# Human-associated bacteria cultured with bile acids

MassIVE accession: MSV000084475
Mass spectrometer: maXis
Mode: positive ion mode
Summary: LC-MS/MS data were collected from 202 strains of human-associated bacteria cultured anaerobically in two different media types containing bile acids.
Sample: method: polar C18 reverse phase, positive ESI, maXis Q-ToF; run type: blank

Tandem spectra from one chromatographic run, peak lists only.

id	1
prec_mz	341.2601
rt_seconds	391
#m/z	Relative intensity (%)
81.0496	6
121.0847	6
123.0656	8
214.0951	7
228.1385	6
230.2423	8
322.3054	6
324.1169	9
324.2451	10
341.2604	100
$$$$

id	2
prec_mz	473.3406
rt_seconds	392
#m/z	Relative intensity (%)
83.0437	3
89.9833	3
128.9370	3
171.9311	3
179.0892	4
200.9409	12
218.0965	3
425.3044	4
457.2876	3
473.3426	100
$$$$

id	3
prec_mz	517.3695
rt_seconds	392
#m/z	Relative intensity (%)
90.9578	6
128.9365	6
172.9431	7
174.9470	6
184.8744	6
196.9175	7
243.9228	7
264.9269	16
265.2372	6
517.3709	100
$$$$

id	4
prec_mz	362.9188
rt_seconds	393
#m/z	Relative intensity (%)
85.0820	7
90.9578	100
158.9487	50
159.9491	6
160.9524	6
192.9387	6
226.9412	28
319.2132	7
360.3230	6
361.2319	11
$$$$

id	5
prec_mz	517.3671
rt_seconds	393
#m/z	Relative intensity (%)
120.9663	8
131.0079	7
140.0659	8
173.1388	8
175.0171	7
224.8790	10
268.1654	7
300.1207	8
314.8439	9
517.3662	100
$$$$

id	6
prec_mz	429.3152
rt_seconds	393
#m/z	Relative intensity (%)
90.9580	52
132.9694	3
158.9487	27
226.9356	12
246.1141	4
302.1014	3
311.2783	3
427.2361	3
427.3061	3
429.3110	100
$$$$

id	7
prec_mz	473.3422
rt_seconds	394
#m/z	Relative intensity (%)
127.0202	4
200.9375	16
256.2607	6
274.8910	5
307.1448	6
346.9752	4
428.3036	4
431.2520	4
471.2794	7
473.3426	100
$$$$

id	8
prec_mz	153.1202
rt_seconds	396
#m/z	Relative intensity (%)
84.0372	5
92.0313	10
96.0593	4
97.0660	5
108.0599	5
110.0664	8
111.0769	5
125.0893	11
153.1241	100
$$$$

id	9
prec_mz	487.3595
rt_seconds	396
#m/z	Relative intensity (%)
90.9566	8
206.8811	9
228.9737	7
255.2266	10
256.2523	11
283.2563	13
285.8468	8
484.4684	25
485.3511	7
487.3524	100
$$$$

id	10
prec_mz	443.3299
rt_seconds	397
#m/z	Relative intensity (%)
128.9367	4
149.0260	7
248.9837	5
270.2398	6
295.1397	4
363.0549	5
407.2096	7
423.4525	5
441.3203	5
443.3309	100
$$$$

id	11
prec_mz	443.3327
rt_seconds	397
#m/z	Relative intensity (%)
184.1891	6
215.0759	5
284.2655	6
287.1154	5
302.8620	5
387.2392	4
405.9944	5
427.2909	5
441.3148	14
443.3298	100
$$$$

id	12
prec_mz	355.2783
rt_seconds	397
#m/z	Relative intensity (%)
90.9572	12
95.0700	7
101.0228	8
115.0374	11
128.0439	7
133.0539	17
151.0641	7
184.8742	7
247.1913	8
355.2758	100
$$$$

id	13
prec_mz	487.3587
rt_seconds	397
#m/z	Relative intensity (%)
228.2210	71
229.2246	16
255.2221	7
256.2539	22
283.2542	29
284.2578	13
484.4643	22
485.3355	10
485.4689	17
487.3548	100
$$$$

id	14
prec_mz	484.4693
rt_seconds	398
#m/z	Relative intensity (%)
102.0736	19
200.1869	20
228.2209	100
229.2253	14
255.2240	17
256.2491	28
283.2551	82
284.2633	23
311.2859	32
484.4652	71
$$$$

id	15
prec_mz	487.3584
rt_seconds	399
#m/z	Relative intensity (%)
158.9505	2
200.1875	3
228.2198	15
255.2230	5
256.2590	3
283.2552	9
484.4666	4
485.3394	3
485.4777	4
487.3569	100
$$$$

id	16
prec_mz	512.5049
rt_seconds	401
#m/z	Relative intensity (%)
184.8748	12
219.0598	7
256.2525	100
257.2566	18
258.2580	7
274.2599	9
283.2542	62
284.2580	18
284.2839	12
512.4987	64
$$$$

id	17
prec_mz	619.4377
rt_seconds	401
#m/z	Relative intensity (%)
125.0423	8
209.1061	6
274.9254	7
289.9302	8
475.9940	7
540.0118	16
540.9965	7
558.0125	15
558.0536	7
619.4440	100
$$$$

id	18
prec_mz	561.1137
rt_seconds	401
#m/z	Relative intensity (%)
90.9577	50
226.9516	29
309.2028	23
333.1935	28
378.1648	23
399.2129	28
403.2616	28
425.1285	20
558.4260	33
561.1057	100
$$$$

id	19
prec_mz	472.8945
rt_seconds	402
#m/z	Relative intensity (%)
200.9388	100
224.1960	12
252.8668	10
264.1962	10
274.9835	12
278.9200	8
339.2446	8
345.2177	9
381.8460	10
411.2510	11
$$$$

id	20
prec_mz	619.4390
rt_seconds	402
#m/z	Relative intensity (%)
192.9197	15
269.9261	16
346.7825	20
393.9664	64
413.9738	32
455.9792	22
477.9901	47
534.3353	16
540.0074	54
619.4371	100
$$$$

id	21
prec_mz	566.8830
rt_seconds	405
#m/z	Relative intensity (%)
90.9602	24
158.9493	49
174.9400	8
226.8661	12
226.9397	100
227.9433	12
311.2846	13
354.3494	8
440.1946	8
564.8413	8
$$$$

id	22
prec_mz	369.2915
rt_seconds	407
#m/z	Relative intensity (%)
149.0301	10
157.0502	8
184.0595	8
184.8759	27
185.8791	10
266.9890	20
285.0075	22
299.0526	37
302.9743	9
369.2885	100
$$$$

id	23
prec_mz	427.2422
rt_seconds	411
#m/z	Relative intensity (%)
81.0516	6
90.9572	100
158.9489	48
184.8732	9
189.0013	10
190.9075	7
226.9375	14
357.1455	18
425.3217	7
427.2391	16
$$$$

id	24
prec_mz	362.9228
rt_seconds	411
#m/z	Relative intensity (%)
90.9574	100
91.0372	6
158.9494	17
182.8802	6
184.8788	12
226.9418	11
227.9509	5
231.0559	4
255.2207	4
264.1158	4
$$$$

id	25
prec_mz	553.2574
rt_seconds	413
#m/z	Relative intensity (%)
90.9587	9
158.9525	5
226.9353	5
256.2552	4
298.3409	5
311.2906	4
419.1859	5
550.6239	20
551.6281	6
553.2564	100
$$$$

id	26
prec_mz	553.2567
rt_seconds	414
#m/z	Relative intensity (%)
90.9585	4
123.0689	4
313.1740	6
419.1789	16
496.0577	4
550.3976	5
550.6283	11
551.3168	5
551.6351	10
553.2554	100
$$$$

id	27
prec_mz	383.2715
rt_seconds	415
#m/z	Relative intensity (%)
150.0714	11
178.1037	13
182.8813	10
195.0802	8
245.1454	9
294.0361	14
320.1057	5
381.3211	6
383.2749	100
$$$$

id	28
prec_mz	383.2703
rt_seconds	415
#m/z	Relative intensity (%)
90.9586	6
121.0485	8
158.9984	6
193.1210	8
214.2058	7
269.0857	6
341.3627	7
344.2036	9
378.7575	7
383.2711	100
$$$$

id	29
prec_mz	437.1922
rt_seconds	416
#m/z	Relative intensity (%)
140.9417	8
177.1145	11
184.8743	35
252.8696	9
254.8860	7
303.1075	12
371.2595	8
392.2150	9
435.3299	7
437.1864	100
$$$$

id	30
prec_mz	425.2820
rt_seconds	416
#m/z	Relative intensity (%)
107.0671	31
117.0750	32
121.0153	30
158.9482	63
167.0904	35
213.0396	46
316.1250	28
357.1403	49
369.2456	31
425.2827	100
$$$$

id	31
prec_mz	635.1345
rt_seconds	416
#m/z	Relative intensity (%)
90.9550	24
158.9487	22
226.8654	21
226.9400	100
237.1001	9
256.0623	10
294.8516	10
362.9340	16
633.4554	39
635.1258	61
$$$$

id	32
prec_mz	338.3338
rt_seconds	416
#m/z	Relative intensity (%)
83.0661	100
95.0679	61
97.0818	35
100.0581	26
121.0839	41
123.1006	41
128.0910	27
135.1027	46
321.3096	39
338.3311	31
$$$$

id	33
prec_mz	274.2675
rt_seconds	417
#m/z	Relative intensity (%)
88.0570	18
106.0663	6
107.9451	6
120.0650	5
202.0316	5
212.2258	6
216.1359	5
254.2380	17
257.2528	8
274.2649	100
$$$$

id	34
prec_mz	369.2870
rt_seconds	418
#m/z	Relative intensity (%)
83.0655	10
90.9579	10
115.0367	11
133.0719	10
184.8719	18
185.8802	10
193.0732	12
200.9333	10
367.1967	13
369.2891	100
$$$$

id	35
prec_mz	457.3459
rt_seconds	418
#m/z	Relative intensity (%)
119.0676	6
125.0301	6
182.8822	11
184.8729	35
188.1184	7
202.8880	6
252.8624	15
254.8696	7
255.1018	8
457.3466	100
$$$$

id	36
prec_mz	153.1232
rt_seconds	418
#m/z	Relative intensity (%)
91.0328	3
96.0641	14
97.0648	3
97.9553	1
98.0648	4
107.0531	2
108.0612	2
125.0913	4
126.0902	2
153.1243	100
$$$$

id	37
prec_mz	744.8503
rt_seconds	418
#m/z	Relative intensity (%)
158.9486	10
200.9398	100
201.9434	8
226.9378	8
326.9018	8
336.9194	54
338.9178	6
404.9124	8
499.1480	8
567.1431	7
$$$$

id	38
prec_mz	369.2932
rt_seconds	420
#m/z	Relative intensity (%)
184.8769	19
185.8773	7
199.0188	6
200.9433	9
232.0832	5
244.1460	6
293.0934	5
299.0535	5
299.1381	7
369.2903	100
$$$$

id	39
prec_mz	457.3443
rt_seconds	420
#m/z	Relative intensity (%)
119.9866	5
184.8745	15
206.9083	5
227.2115	5
276.1093	6
315.1513	4
327.1930	5
455.2741	4
455.3343	9
457.3455	100
$$$$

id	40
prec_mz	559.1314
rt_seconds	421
#m/z	Relative intensity (%)
90.9583	8
158.9494	4
184.8750	6
216.9109	7
226.9419	9
256.2544	5
311.2887	5
357.1348	3
557.4046	3
559.1287	100
$$$$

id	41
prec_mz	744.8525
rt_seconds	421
#m/z	Relative intensity (%)
200.9394	100
226.9429	15
264.9112	7
336.8477	5
336.9204	51
378.9101	8
404.9071	15
472.9064	11
499.1547	9
537.1788	5
$$$$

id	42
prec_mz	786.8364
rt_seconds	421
#m/z	Relative intensity (%)
158.9508	38
174.9418	27
200.9426	42
226.9383	45
242.9299	100
310.9221	90
378.9093	86
379.9145	36
446.8877	46
514.8909	26
$$$$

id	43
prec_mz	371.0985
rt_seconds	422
#m/z	Relative intensity (%)
266.9915	49
268.9680	30
283.0480	12
285.0047	100
286.0018	58
299.0585	50
300.0515	15
303.0165	12
355.0624	13
369.2960	51
$$$$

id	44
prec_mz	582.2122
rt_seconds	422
#m/z	Relative intensity (%)
120.0369	43
174.9426	87
198.9483	42
223.0562	43
242.9394	40
266.9997	41
301.2095	100
516.6808	54
541.1277	55
543.1226	39
$$$$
